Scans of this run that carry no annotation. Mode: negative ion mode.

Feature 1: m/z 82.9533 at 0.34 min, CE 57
peakList = {50.963: 66, 66.958: 1210, 82.953: 10000}

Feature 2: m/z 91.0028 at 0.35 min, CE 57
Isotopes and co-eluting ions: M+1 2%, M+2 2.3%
peakList = {51.447: 8521, 53.141: 9321, 53.660: 8110, 54.054: 8452, 72.074: 9863, 73.491: 9482, 76.314: 10000, 84.046: 8569, 85.197: 8721}

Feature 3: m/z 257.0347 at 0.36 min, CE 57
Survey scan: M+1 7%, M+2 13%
peakList = {79.956: 10000, 257.034: 1696}

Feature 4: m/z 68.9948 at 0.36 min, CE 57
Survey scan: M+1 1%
peakList = {52.871: 561, 55.940: 458, 68.995: 10000}

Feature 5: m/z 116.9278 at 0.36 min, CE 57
peakList = {73.028: 721, 85.021: 326, 99.925: 6802, 100.925: 425, 116.928: 10000}

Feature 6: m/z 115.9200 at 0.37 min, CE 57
peakList = {88.995: 786, 96.032: 654, 99.925: 5742, 115.920: 10000}

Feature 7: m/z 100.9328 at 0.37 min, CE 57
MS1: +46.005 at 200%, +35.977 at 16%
peakList = {99.925: 10000, 100.926: 611, 100.933: 1499, 100.945: 2408}

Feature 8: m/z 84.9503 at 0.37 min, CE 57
peakList = {68.955: 1094, 84.950: 10000}

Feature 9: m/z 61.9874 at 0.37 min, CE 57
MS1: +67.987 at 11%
peakList = {59.084: 231, 61.987: 10000}

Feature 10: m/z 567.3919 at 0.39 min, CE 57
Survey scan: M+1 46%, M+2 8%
peakList = {85.480: 9268, 92.034: 8848, 100.408: 8501, 102.361: 8340, 111.885: 7788, 125.232: 7686, 552.495: 10000}

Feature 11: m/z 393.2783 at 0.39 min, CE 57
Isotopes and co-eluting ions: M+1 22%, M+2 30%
peakList = {74.040: 7485, 112.432: 7617, 149.585: 9834, 171.232: 10000, 191.815: 9492}

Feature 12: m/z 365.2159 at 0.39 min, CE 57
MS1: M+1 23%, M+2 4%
peakList = {148.052: 7715, 180.043: 10000, 271.737: 1277, 365.218: 1554}

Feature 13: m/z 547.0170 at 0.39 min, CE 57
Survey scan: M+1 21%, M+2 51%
peakList = {63.037: 8389, 80.916: 10000, 260.247: 7329, 287.750: 9229, 449.277: 9663}

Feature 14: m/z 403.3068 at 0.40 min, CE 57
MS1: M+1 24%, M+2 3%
peakList = {79.038: 7764, 149.907: 8252, 161.191: 8145, 331.052: 10000}

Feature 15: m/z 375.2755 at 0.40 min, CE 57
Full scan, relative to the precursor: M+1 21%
peakList = {65.009: 9360, 93.765: 8398, 120.645: 9028, 139.460: 9634, 146.046: 8711, 173.596: 9385, 197.046: 10000}

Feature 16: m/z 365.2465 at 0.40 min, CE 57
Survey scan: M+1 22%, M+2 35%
peakList = {64.040: 10000, 69.398: 7383, 87.614: 7681, 115.305: 9053, 171.445: 8086, 196.260: 8477, 332.537: 7900}

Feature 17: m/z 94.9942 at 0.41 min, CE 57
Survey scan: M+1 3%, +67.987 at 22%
peakList = {64.018: 1691, 76.931: 1975, 94.994: 10000}

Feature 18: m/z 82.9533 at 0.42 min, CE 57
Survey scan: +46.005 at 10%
peakList = {50.963: 55, 66.958: 1309, 82.953: 10000}

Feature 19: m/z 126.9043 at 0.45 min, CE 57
peakList = {63.961: 690, 79.956: 10000, 80.964: 5752, 126.904: 4011}

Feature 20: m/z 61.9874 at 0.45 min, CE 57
peakList = {61.987: 10000}

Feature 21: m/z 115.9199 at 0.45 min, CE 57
peakList = {52.578: 414, 85.246: 457, 86.764: 449, 99.925: 7651, 115.920: 10000}

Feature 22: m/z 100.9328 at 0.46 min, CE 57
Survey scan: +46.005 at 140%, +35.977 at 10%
peakList = {54.045: 2141, 71.903: 2478, 100.932: 10000}

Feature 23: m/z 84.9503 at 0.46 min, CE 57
peakList = {68.955: 1169, 80.069: 56, 84.950: 10000}

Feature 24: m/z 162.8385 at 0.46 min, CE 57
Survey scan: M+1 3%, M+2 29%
peakList = {92.995: 399, 119.050: 359, 142.993: 307, 162.838: 10000}

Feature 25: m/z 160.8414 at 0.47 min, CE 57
peakList = {79.039: 289, 116.927: 615, 160.842: 10000}

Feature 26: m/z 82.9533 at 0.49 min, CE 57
peakList = {66.958: 1149, 82.953: 10000}

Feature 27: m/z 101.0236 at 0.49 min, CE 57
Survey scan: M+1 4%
peakList = {99.925: 10000, 100.926: 493, 100.933: 1089, 100.945: 1299, 101.024: 1162}

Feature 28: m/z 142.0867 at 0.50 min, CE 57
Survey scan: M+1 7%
peakList = {54.934: 2542, 142.087: 10000}

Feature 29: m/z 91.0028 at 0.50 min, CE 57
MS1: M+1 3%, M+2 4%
peakList = {72.240: 10000}

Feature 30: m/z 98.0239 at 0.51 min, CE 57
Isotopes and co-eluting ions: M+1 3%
peakList = {65.300: 1478, 68.834: 1542, 81.014: 1642, 85.220: 1583, 98.024: 10000}

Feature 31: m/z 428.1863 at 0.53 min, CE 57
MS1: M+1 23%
peakList = {94.097: 768, 130.087: 1941, 200.038: 1924, 227.139: 2207, 415.897: 826, 428.186: 10000}

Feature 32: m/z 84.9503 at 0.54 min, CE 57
peakList = {52.960: 80, 68.955: 1312, 84.950: 10000}

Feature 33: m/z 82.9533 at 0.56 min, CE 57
peakList = {66.958: 1349, 82.953: 10000}

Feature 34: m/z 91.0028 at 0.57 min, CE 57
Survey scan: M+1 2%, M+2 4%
peakList = {66.753: 9185, 79.726: 10000}

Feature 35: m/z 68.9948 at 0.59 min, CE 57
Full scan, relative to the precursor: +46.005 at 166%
peakList = {50.534: 432, 56.242: 409, 68.995: 10000}

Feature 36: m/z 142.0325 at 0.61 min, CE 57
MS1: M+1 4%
peakList = {73.010: 10000, 142.032: 5869}

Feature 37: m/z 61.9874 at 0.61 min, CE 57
peakList = {61.987: 10000}

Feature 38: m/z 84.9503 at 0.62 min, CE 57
peakList = {55.321: 129, 68.955: 1368, 84.950: 10000}

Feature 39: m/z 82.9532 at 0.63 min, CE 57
peakList = {66.958: 1205, 82.953: 10000}

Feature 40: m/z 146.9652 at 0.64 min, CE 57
peakList = {61.987: 10000, 68.995: 494, 87.924: 1184, 102.948: 2220, 123.945: 668}

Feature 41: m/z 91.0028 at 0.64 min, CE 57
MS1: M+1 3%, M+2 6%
peakList = {63.223: 9715, 79.564: 10000}

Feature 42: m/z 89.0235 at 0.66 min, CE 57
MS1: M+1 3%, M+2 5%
peakList = {61.130: 1711, 89.023: 10000}

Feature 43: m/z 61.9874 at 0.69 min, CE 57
peakList = {61.987: 10000}

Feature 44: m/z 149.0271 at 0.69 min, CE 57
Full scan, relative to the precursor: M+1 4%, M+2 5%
peakList = {50.748: 7739, 54.009: 9331, 73.595: 8945, 95.401: 8501, 97.052: 10000, 99.449: 9219, 112.093: 9434}

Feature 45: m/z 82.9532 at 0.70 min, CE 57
peakList = {66.958: 1236, 82.953: 10000}

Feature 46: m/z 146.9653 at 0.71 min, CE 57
peakList = {61.987: 10000, 87.924: 417, 102.948: 761}

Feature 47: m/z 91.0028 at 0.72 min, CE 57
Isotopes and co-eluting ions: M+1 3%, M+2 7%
peakList = {70.882: 10000, 76.169: 9092}

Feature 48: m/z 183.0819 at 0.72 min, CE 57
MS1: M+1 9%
peakList = {112.985: 475, 139.051: 424, 139.092: 8765, 183.082: 10000}

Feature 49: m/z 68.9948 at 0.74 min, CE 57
peakList = {51.175: 266, 62.775: 248, 68.995: 10000}

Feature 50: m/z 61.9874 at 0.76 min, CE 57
peakList = {61.987: 10000}

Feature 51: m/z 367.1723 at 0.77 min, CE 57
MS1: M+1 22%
peakList = {111.998: 1968, 174.152: 2277, 183.081: 10000, 229.013: 1964}

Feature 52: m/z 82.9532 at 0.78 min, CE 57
peakList = {66.958: 1226, 82.953: 10000}

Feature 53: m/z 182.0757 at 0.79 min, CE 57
peakList = {108.045: 1642, 134.034: 673, 138.055: 2228, 138.085: 8770, 182.076: 10000}

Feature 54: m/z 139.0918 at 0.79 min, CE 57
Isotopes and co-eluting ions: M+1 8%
peakList = {54.439: 1392, 56.880: 1802, 68.875: 1621, 71.551: 1545, 101.649: 1447, 111.009: 3015, 135.496: 1584, 139.092: 10000}

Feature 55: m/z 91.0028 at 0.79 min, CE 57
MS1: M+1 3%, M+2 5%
peakList = {50.129: 8506, 54.422: 9663, 54.451: 9194, 59.419: 9214, 63.908: 8857, 64.166: 8730, 67.647: 10000, 77.674: 9863, 81.717: 8672, 89.184: 9014}

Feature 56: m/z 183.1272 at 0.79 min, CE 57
peakList = {139.092: 10000}

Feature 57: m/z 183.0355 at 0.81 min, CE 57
peakList = {139.092: 10000}

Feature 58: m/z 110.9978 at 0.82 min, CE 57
peakList = {88.932: 10000}

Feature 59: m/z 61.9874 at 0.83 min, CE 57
peakList = {61.987: 10000}

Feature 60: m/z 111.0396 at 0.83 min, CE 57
peakList = {54.968: 10000, 79.957: 8025}

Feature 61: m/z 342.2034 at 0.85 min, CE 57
peakList = {107.035: 989, 116.071: 652, 129.103: 1283, 134.046: 10000, 296.082: 519, 342.203: 2676}

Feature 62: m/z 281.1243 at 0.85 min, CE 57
peakList = {58.997: 8999, 104.946: 10000, 116.509: 8599}

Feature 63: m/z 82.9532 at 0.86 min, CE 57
peakList = {66.958: 1190, 82.953: 10000}

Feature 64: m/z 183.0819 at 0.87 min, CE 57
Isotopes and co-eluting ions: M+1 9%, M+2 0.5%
peakList = {139.092: 7876, 183.082: 10000}

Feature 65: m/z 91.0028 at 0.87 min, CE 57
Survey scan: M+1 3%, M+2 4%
peakList = {53.324: 10000}

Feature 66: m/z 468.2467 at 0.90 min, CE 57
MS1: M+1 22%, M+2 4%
peakList = {67.533: 8359, 118.227: 9370, 120.163: 10000, 227.819: 9717, 410.226: 9146}

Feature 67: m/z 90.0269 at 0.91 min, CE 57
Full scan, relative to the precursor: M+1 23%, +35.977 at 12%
peakList = {64.426: 367, 70.241: 363, 76.047: 390, 80.319: 346, 90.027: 10000}

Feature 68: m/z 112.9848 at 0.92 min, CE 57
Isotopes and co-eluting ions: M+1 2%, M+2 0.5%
peakList = {68.995: 10000}

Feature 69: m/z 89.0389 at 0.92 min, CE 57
peakList = {51.061: 2617, 71.013: 10000, 87.008: 4497}

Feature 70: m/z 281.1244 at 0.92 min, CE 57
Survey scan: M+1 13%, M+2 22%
peakList = {56.173: 2749, 61.987: 10000, 93.610: 2507, 116.350: 2109, 126.377: 2291, 128.358: 2167, 165.883: 2778}

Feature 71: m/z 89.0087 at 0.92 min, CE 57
peakList = {59.976: 4871, 71.013: 10000, 87.008: 7475}

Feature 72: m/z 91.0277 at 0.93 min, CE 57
peakList = {54.856: 600, 63.125: 648, 91.028: 10000}

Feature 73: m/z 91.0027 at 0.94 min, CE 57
peakList = {50.041: 9804, 58.919: 10000, 65.939: 9642}

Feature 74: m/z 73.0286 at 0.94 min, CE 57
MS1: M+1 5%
peakList = {57.043: 134, 73.029: 10000}

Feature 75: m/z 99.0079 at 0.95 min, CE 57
peakList = {91.060: 1836, 99.008: 10000}

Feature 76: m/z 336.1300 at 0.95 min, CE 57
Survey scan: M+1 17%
peakList = {73.028: 4128, 78.912: 2056, 117.018: 10000, 175.146: 1774}

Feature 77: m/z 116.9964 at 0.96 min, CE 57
peakList = {73.029: 10000, 99.008: 1006}

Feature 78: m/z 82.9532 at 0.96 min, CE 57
peakList = {66.958: 1289, 82.953: 10000}

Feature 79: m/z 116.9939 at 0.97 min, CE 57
peakList = {73.029: 10000, 99.008: 821}

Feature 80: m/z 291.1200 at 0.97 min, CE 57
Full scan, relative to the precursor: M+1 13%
peakList = {73.029: 5146, 79.957: 7075, 101.985: 4114, 117.019: 10000, 174.956: 4404, 179.169: 3872, 203.119: 4546, 247.110: 7437, 248.755: 4316}

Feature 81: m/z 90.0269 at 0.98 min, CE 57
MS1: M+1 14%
peakList = {50.295: 367, 90.027: 10000}

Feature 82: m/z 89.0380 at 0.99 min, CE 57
peakList = {71.013: 10000}

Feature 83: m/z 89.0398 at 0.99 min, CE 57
peakList = {65.878: 4641, 70.614: 4714, 71.013: 10000, 75.823: 4246, 87.008: 8704}

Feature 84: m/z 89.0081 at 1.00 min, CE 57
peakList = {71.013: 10000, 87.008: 8135}

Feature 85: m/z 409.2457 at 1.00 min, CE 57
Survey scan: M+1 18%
peakList = {181.515: 2249, 409.247: 10000}

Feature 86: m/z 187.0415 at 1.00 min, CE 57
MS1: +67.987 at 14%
peakList = {71.013: 327, 115.020: 5288, 116.995: 271, 166.992: 220, 187.042: 10000}

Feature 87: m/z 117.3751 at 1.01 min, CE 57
peakList = {73.029: 10000, 99.008: 934}

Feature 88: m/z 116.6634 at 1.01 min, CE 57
peakList = {52.510: 4307, 59.897: 4697, 73.028: 10000}

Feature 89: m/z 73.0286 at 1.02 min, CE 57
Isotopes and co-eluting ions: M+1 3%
peakList = {73.029: 10000}

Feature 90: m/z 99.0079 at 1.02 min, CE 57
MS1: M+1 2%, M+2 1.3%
peakList = {55.018: 2108, 99.008: 10000}

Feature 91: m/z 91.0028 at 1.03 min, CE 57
peakList = {54.933: 8167, 74.971: 8795, 78.525: 10000}

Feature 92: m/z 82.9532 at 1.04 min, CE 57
peakList = {66.958: 1105, 78.030: 83, 82.953: 10000}

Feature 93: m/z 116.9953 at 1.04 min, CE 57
peakList = {73.029: 10000, 99.008: 1160}

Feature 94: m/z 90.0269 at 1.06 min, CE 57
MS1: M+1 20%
peakList = {64.362: 762, 64.735: 768, 90.027: 10000}

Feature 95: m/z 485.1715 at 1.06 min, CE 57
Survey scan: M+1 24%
peakList = {52.834: 7246, 55.216: 7749, 61.147: 6562, 62.389: 5820, 82.547: 6426, 206.757: 6543, 259.072: 10000, 284.288: 7671}

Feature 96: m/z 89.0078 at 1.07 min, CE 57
peakList = {86.342: 6260, 87.008: 10000}

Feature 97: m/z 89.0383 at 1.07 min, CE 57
peakList = {57.129: 3886, 71.013: 10000, 75.824: 5630}

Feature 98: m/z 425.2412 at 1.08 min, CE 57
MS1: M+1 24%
peakList = {190.103: 2000, 213.124: 4756, 294.974: 2195, 348.775: 1843, 425.243: 10000}

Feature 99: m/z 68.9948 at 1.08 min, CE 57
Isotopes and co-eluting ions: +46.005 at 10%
peakList = {50.385: 461, 58.670: 477, 68.995: 10000}

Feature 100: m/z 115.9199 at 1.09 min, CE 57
peakList = {98.024: 909, 99.925: 8159, 115.920: 10000}

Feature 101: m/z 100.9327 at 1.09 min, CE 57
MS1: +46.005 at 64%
peakList = {99.029: 4457, 100.933: 10000}

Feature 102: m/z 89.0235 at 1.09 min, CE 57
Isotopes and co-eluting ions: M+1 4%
peakList = {81.147: 439, 89.024: 10000}

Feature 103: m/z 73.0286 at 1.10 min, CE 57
peakList = {73.029: 10000, 73.373: 352}

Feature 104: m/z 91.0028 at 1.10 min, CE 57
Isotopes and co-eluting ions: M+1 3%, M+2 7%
peakList = {55.773: 8618, 68.210: 9531, 72.611: 8913, 77.484: 10000}

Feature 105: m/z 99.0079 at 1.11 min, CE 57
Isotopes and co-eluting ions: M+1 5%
peakList = {58.757: 3650, 99.008: 10000}

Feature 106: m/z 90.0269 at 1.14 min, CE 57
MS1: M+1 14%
peakList = {64.948: 1389, 76.099: 1584, 90.027: 10000}

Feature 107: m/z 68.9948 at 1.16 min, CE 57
peakList = {54.058: 594, 63.428: 756, 68.995: 10000}

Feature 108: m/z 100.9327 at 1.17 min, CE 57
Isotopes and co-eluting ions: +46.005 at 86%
peakList = {99.925: 10000, 100.933: 1194}

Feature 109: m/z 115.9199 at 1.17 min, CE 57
peakList = {78.267: 779, 99.925: 6211, 112.455: 804, 115.920: 10000}

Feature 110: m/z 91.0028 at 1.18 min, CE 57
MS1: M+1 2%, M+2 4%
peakList = {56.522: 8384, 58.687: 9355, 61.607: 10000, 64.384: 7412}

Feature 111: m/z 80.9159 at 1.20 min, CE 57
peakList = {80.916: 10000}

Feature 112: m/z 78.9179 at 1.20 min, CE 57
peakList = {57.998: 52, 63.944: 104, 78.918: 10000}

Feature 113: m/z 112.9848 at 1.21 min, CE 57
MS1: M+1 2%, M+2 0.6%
peakList = {68.995: 10000, 112.985: 458}

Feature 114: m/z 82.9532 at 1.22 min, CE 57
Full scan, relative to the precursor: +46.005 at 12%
peakList = {66.958: 1141, 67.027: 139, 82.953: 10000}

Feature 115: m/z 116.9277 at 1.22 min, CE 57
peakList = {73.029: 10000, 99.008: 1097, 99.925: 1536, 116.928: 1621}

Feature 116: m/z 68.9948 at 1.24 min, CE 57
peakList = {68.995: 10000}

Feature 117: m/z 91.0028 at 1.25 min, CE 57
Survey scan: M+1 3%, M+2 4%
peakList = {51.645: 9146, 61.299: 10000}

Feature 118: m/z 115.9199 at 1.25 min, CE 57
peakList = {57.333: 640, 58.532: 613, 99.925: 7231, 115.920: 10000}

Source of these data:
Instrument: Thermo Q Exactive HF hybrid Orbitrap
Preparation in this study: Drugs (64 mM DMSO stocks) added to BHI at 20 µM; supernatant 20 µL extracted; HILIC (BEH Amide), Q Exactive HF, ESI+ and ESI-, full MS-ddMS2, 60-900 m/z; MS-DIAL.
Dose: 20 µM
Material: bacterial growth medium
Treatment: Doxapramhydrochloride
Medium: Brain Heart Infusion
Run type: medium control
Study: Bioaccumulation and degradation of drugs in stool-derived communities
